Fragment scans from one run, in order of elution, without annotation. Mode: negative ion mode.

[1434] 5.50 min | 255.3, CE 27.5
255.2 999
240.0 5
238.2 18
237.3 103
236.7 47
227.0 5
226.2 16
219.0 5
211.2 22
198.2 7
183.1 7
181.0 8
121.1 7
110.8 10

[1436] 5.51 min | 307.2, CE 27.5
307.3 37
290.4 234
289.3 999
279.3 22
271.4 31
261.4 30

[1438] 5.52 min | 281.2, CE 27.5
281.3 241
264.3 230
263.1 999
261.4 21
225.2 23
196.9 28
115.2 32
97.2 26
82.9 50

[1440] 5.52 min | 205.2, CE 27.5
205.1 999
190.1 12
189.1 42

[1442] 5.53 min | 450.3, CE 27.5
254.1 139
253.2 999
196.0 21

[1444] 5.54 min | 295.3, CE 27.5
295.3 530
293.3 103
281.1 109
279.1 48
278.3 373
277.3 999
276.6 308
265.5 34
259.5 42
255.3 42
251.3 102
249.6 60
239.5 71
237.1 122
236.3 79
225.1 38
222.0 49
211.2 43
189.0 51
183.1 34
181.1 56
168.9 71

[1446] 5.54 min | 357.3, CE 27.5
340.4 30
339.3 91
313.3 999
279.2 76
259.1 100

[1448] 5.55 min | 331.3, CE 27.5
331.3 32
314.3 150
313.3 999

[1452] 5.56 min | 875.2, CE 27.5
743.7 224
742.7 569
741.6 999
728.7 34

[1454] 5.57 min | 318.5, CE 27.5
318.8 36
304.3 28
300.5 58
299.5 201
298.5 999
297.5 302
273.3 57
176.2 22

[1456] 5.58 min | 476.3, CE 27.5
280.3 33
279.2 999

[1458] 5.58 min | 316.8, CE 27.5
315.0 35
298.6 70
297.5 999
296.4 173
273.3 99
271.8 51
175.3 27

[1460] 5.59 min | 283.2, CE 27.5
283.2 999
266.4 106
265.2 933
264.5 69
255.0 41
187.2 36
183.1 19
174.1 51
161.1 22

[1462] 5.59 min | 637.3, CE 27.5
637.6 57
617.5 33
605.5 58
604.5 44
603.6 56
593.4 31
592.4 60
580.5 38
506.5 99
505.4 718
418.3 45
417.5 35
379.3 45
353.4 66
352.4 36
332.4 94
331.4 446
318.5 855
317.3 999
313.3 126
284.3 41
283.3 38

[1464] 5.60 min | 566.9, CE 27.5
552.7 298
551.0 601
549.8 716
547.6 636
537.2 243
535.6 524
533.8 999
525.3 397
522.1 427
477.3 620
438.5 203
424.5 286
353.5 256
336.8 200
316.2 380
313.2 319
300.6 310
296.4 209
295.3 500
262.2 201
239.1 209
189.0 217

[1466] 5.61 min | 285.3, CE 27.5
285.1 70
281.1 54
266.4 999
256.4 124
174.1 26

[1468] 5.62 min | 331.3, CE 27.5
331.3 33
314.3 145
313.4 999

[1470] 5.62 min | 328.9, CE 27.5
327.2 23
313.3 32
312.2 25
311.3 999
310.1 121
309.2 38
297.3 40
293.2 38
285.4 282
284.5 69
283.2 868
281.4 26
231.3 25

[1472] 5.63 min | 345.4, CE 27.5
331.3 39
314.3 181
313.3 999

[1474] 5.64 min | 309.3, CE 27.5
309.3 246
293.6 23
292.3 503
291.3 999
290.7 49
283.0 45
266.3 53
265.2 85
238.1 21
224.8 54
211.2 35
193.3 26
191.3 22
170.4 23
169.2 20
155.0 45

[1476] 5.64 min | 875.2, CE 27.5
813.6 23
754.6 26
743.7 216
742.6 580
741.6 999
728.8 114

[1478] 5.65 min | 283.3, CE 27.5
283.2 910
266.4 120
265.2 999
264.2 73
263.2 33
239.0 26
237.2 30
228.9 57
226.2 25
211.1 26
210.2 42
203.3 24
199.0 22
189.2 24
187.2 49
174.0 279
171.9 26
151.3 22
135.0 45
108.7 29
96.9 27
82.9 39

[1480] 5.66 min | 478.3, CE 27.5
282.3 26
281.2 999

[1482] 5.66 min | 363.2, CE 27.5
289.2 558
271.2 999

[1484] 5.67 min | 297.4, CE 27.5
297.3 300
294.2 146
283.1 31
282.3 278
281.1 151
280.2 74
279.2 999
278.2 171
253.1 101
249.0 53
242.2 54
233.2 27
230.8 50
229.5 69
228.1 27
198.0 81
197.1 112
184.0 78
183.0 187
170.1 38
141.3 28
110.8 54

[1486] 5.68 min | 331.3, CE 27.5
331.3 41
314.4 222
313.3 999

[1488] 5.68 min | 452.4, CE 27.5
256.2 67
255.2 999

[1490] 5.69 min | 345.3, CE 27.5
331.3 56
314.4 212
313.2 999

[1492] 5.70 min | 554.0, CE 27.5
534.5 26
521.5 28
520.6 35
504.4 82
464.3 23
463.3 21
433.3 45
407.1 999
352.4 22
339.4 146
336.4 46
311.4 40

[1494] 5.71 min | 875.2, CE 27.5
813.7 28
743.8 269
742.7 559
741.6 999
728.6 77

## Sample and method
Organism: Rattus norvegicus
Acquired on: Thermo Q Exactive Orbitrap
Study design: Study of cerebral metabolite pools in rat brain after acute cocaine injection and after withdrawal following repeated cocaine, compared with controls.
Method: negative mode, reversed phase C18-PFP
Material: brain tissue
Sample: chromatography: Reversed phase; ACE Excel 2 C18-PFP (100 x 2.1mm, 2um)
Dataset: Cocaine administration and withdrawal
